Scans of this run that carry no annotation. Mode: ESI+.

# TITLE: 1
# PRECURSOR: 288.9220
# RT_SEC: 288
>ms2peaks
58.9829=11;67.0666=11;90.9762=40;111.8870=12;171.1378=100;202.0777=4;220.9347=67;247.8041=13
//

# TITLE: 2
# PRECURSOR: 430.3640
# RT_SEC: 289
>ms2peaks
91.0227=81;97.0358=70;147.1080=78;182.1879=78;202.0777=29;250.8805=84;389.9471=100
//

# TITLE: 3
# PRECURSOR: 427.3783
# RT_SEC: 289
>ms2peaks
129.0549=100;147.0954=79;147.1089=76;177.8058=54;202.0777=17;269.2120=61
//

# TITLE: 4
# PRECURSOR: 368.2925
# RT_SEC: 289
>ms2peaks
80.9475=37;98.9838=100;202.0777=4;242.0104=11;274.1344=11;336.2461=12
//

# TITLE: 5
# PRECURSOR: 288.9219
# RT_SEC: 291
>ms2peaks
90.9764=41;171.1377=100;202.0777=4;220.9347=71
//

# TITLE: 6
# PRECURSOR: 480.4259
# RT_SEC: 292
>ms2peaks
75.0160=10;80.9992=9;145.0797=10;146.8968=10;202.0777=4;226.9530=11;237.7374=9;463.4012=100
//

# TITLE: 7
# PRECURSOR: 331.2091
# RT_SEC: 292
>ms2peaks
80.9474=57;173.4323=27;202.0777=5;265.4366=15;331.2101=100
//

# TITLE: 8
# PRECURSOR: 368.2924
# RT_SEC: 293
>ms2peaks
80.9475=23;98.9840=100;101.1235=14;105.0880=15;176.9412=17;202.0777=5;310.7585=16;323.9684=15
//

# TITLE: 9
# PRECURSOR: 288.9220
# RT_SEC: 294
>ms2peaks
90.9761=49;171.1377=100;180.9335=10;202.0777=3;220.9100=9;220.9343=59;221.9258=11
//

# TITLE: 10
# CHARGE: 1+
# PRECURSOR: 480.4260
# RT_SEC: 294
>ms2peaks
80.9479=16;81.0776=11;152.9546=14;202.0777=4;239.1494=14;259.8531=12;463.4005=100
//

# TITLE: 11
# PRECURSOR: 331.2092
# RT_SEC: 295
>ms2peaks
80.9475=55;202.0777=4;261.1402=12;331.2097=100
//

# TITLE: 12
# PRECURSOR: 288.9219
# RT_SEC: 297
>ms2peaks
90.9764=50;92.0232=11;126.0810=11;143.0791=10;171.1380=100;202.0777=4;220.9350=66
//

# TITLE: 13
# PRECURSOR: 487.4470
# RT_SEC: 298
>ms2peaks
74.0960=100;202.0777=4;330.3972=12;441.8087=15
//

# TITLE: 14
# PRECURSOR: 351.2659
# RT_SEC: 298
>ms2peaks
66.9026=27;80.9474=28;98.9838=100;147.1065=24;164.9187=30;175.0440=27;175.9778=23;202.0777=10;219.9046=22;238.7919=22
//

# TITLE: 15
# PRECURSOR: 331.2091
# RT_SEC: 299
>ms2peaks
80.9474=53;117.0824=14;147.1010=18;147.1132=24;202.0777=4;203.2281=12;331.2092=100
//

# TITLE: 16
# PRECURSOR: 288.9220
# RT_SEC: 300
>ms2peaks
90.9764=44;135.9837=13;147.1018=21;171.1380=100;202.0777=5;220.9351=74;224.8393=13
//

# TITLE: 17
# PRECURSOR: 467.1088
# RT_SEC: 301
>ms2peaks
80.9476=12;141.9625=5;149.8377=5;154.0681=5;202.0777=2;388.9464=5;403.1638=11;467.1095=100
//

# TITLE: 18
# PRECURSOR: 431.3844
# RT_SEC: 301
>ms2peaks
80.9478=44;85.1214=44;96.0660=46;145.9029=37;147.0922=68;147.1053=100;147.1173=46;202.0777=13
//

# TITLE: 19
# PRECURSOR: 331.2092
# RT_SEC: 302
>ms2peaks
64.0631=13;80.9475=44;98.9841=21;109.9294=13;171.7897=13;202.0777=4;313.8273=14;331.2099=100
//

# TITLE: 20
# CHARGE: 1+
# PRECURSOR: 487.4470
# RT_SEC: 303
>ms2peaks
74.0961=100;173.4418=45;177.2831=18;202.0777=5;301.1883=17
//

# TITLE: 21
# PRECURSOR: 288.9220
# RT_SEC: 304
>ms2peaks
90.9763=44;108.9778=10;142.8955=10;147.1027=17;171.1379=100;202.0777=4;220.9345=64;241.9244=11
//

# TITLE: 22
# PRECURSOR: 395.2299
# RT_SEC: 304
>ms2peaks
80.9475=55;124.9373=100;147.1028=39;202.0777=6;220.1223=16;229.9318=17;272.1909=19;274.7383=19;395.2320=69
//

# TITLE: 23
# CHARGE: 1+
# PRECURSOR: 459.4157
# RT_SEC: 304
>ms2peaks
103.0721=90;202.0777=32;223.1254=93;337.0429=100;446.0117=95
//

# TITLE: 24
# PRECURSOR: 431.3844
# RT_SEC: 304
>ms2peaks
73.9504=100;81.9384=84;202.0777=32;230.8191=93
//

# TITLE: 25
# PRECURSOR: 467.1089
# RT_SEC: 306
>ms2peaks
74.0962=24;75.0997=9;80.9476=14;179.0731=6;261.9807=6;265.0715=6;355.3845=6;384.9166=7;403.1643=9;467.1108=100
//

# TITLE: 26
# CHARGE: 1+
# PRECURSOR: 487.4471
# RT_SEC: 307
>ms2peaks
74.0961=100;202.0576=2;202.0777=17;226.9386=43
//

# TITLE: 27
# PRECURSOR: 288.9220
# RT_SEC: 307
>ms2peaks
70.8876=11;90.9763=46;147.0996=16;147.1115=19;171.1379=100;202.0777=4;220.9346=83
//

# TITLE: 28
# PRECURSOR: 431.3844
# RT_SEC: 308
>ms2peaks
80.9474=42;147.1049=100;202.0777=15;226.9512=52;229.0822=46;295.0493=46
//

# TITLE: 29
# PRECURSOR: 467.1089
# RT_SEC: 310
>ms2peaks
74.0960=100;75.0994=28;80.9475=21;153.9634=14;202.0777=4;246.2202=15;376.3676=14;403.3871=14;467.1106=99
//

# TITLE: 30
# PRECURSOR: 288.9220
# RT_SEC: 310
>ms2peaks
90.9763=51;92.9445=10;142.0928=11;147.1029=14;171.1378=100;202.0777=4;220.9346=76
//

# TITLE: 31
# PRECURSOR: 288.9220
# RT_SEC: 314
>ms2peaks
90.9764=44;147.1025=18;147.1155=14;171.1379=100;202.0777=4;204.8187=12;220.9346=57;237.0828=11
//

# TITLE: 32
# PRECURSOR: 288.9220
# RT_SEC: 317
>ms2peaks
90.9762=37;171.1377=100;202.0777=3;220.9348=70
//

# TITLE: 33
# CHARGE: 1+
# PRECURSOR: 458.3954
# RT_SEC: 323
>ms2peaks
80.9474=97;92.9963=87;101.0086=91;149.0797=100;168.9745=88;179.0570=94;202.0777=33
//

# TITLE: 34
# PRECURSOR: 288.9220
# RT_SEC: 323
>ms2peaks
90.9763=36;171.1378=100;202.0777=3;220.9348=50;235.7315=11;275.8589=12
//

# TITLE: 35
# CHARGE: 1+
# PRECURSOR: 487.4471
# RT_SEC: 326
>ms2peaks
72.5744=13;74.0960=100;82.2650=14;121.3191=15;129.7362=13;173.4096=16;173.4311=35;173.4483=31;367.5140=15;417.3874=14
//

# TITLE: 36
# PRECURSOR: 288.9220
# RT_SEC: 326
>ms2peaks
83.9212=11;90.9763=34;105.9251=13;147.0939=12;171.1381=100;202.0777=4;220.9347=68
//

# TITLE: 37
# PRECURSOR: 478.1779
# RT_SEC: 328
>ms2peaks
172.0733=2;223.0637=12;239.0950=11;281.0512=5;297.0829=18;299.0650=2;355.0710=24;371.1025=100;436.0470=2
//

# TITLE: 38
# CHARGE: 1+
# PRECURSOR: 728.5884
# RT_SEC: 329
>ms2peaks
147.1080=5;155.1955=5;202.0777=2;291.1739=6;351.8085=5;617.2893=5;711.5631=34;728.5899=100
//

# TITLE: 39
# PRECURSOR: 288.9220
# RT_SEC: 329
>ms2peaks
90.9762=31;127.0480=10;147.1060=12;171.1379=100;181.2255=12;184.8182=11;202.0777=4;220.9346=67
//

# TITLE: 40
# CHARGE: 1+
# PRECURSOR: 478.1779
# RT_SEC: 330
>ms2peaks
147.0999=3;147.1124=2;223.0639=12;239.0951=12;297.0484=3;297.0833=40;299.0624=8;355.0711=23;371.1024=100;445.2639=2
//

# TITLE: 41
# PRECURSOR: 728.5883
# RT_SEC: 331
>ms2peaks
116.1182=9;147.1057=13;202.0777=3;532.5354=13;576.3959=13;711.5640=28;728.5895=100
//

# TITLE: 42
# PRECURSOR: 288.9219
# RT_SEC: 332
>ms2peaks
90.9765=31;167.0658=11;171.1378=100;176.1699=13;193.7839=11;202.0777=3;220.9342=55;274.9395=13
//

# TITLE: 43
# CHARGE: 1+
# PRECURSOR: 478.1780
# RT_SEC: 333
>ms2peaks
74.0948=2;133.1561=2;223.0605=9;239.0912=14;281.0465=5;297.0780=18;299.0584=4;355.0650=24;371.0962=100;373.0765=2
//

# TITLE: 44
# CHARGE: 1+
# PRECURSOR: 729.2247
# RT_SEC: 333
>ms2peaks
129.8883=31;147.1018=36;191.9701=34;202.0777=11;445.9041=33;452.0231=34;653.9718=37;679.5151=33;729.2207=100
//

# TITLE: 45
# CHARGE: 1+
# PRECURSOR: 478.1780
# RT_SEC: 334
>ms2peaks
147.1041=10;147.1179=8;224.0639=12;240.0956=8;297.0838=14;298.0841=14;355.0694=10;356.0705=28;371.1017=30;372.1028=100
//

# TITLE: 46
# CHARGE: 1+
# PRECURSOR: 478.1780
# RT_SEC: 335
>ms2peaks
147.1005=14;147.1122=12;239.0954=12;286.7065=12;314.8409=11;356.0743=12;357.0689=26;371.1020=14;372.1009=24;373.0994=100
//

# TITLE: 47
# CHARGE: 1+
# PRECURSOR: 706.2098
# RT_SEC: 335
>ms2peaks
357.0727=33;371.1086=36;372.1083=39;373.1057=100;374.1070=37;375.1036=40;431.0929=34;447.1263=45;448.1289=35;449.1258=46
//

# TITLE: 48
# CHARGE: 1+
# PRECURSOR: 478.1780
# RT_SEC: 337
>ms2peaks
74.0964=7;147.1051=6;223.0637=9;239.0952=7;281.0510=4;297.0836=21;355.0707=22;371.1022=100;371.1547=6;381.0768=3
//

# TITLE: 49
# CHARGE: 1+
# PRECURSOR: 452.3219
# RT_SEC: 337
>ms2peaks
79.9574=15;145.1222=44;163.1336=27;217.1066=25;239.1490=18;255.1608=23;273.1689=29;317.1960=100;435.2968=81;452.3255=36
//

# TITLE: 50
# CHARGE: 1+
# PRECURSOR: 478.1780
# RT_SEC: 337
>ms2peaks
73.9719=8;74.0961=9;220.2702=10;262.9391=9;297.0825=14;298.0829=11;355.0679=11;356.0704=19;371.1038=22;372.1031=100
//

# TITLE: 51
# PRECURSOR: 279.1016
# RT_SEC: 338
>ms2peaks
80.9475=100;90.9765=19;147.0995=20;147.1119=23;149.0234=28;167.0853=77;179.0847=18;195.0802=53;202.0777=4;223.0759=64
//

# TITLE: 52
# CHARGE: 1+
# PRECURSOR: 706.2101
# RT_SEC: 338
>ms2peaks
357.0645=25;371.1006=26;372.1049=34;373.1004=100;374.1013=56;375.0984=51;431.0878=32;433.0869=35;447.1212=61;449.1190=53
//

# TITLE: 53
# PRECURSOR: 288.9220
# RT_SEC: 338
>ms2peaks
90.9762=36;147.0937=15;147.1068=19;171.1377=100;202.0777=4;220.9347=59;258.0519=13
//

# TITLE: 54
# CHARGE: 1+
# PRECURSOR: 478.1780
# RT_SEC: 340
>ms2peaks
74.0951=12;92.0554=9;99.0936=9;147.0996=12;147.1137=11;223.0609=11;297.0771=17;355.0644=19;371.0967=100;400.2758=9
//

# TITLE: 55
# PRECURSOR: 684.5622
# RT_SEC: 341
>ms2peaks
106.1277=7;147.1029=12;147.1153=9;200.8421=7;320.8226=7;326.0764=8;429.0885=9;445.9316=7;667.5386=33;684.5643=100
//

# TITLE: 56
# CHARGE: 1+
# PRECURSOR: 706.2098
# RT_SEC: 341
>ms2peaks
371.1080=43;372.1070=32;373.1063=100;374.1071=50;375.1050=39;431.0952=35;432.0929=29;433.0914=28;447.1284=41;449.1250=49
//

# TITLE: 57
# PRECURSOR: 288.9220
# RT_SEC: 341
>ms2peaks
75.9870=13;90.9762=36;147.1003=15;171.1378=100;199.9446=15;202.0777=4;220.9345=69
//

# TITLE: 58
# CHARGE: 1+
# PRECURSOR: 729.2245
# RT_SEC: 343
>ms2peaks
147.0938=35;202.0777=7;218.0012=26;729.2267=100
//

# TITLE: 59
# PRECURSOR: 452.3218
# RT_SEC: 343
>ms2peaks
145.1202=39;163.1305=23;217.1042=19;239.1460=17;255.1539=17;273.1653=21;317.1916=100;435.2894=66;435.3484=12;452.3159=47
//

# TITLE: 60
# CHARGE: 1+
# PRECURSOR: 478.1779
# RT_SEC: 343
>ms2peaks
69.8865=41;147.1028=72;147.1159=42;202.0777=16;351.2273=37;371.1028=100;451.3900=52
//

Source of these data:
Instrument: Orbitrap ID-X
Run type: pooled QC
Method: reverse phase, positive mode, MS/MS without DDA, Orbitrap ID-X
Project: Komagataella phaffii lipids RP IDX
Keywords: yeast, RP, lipids
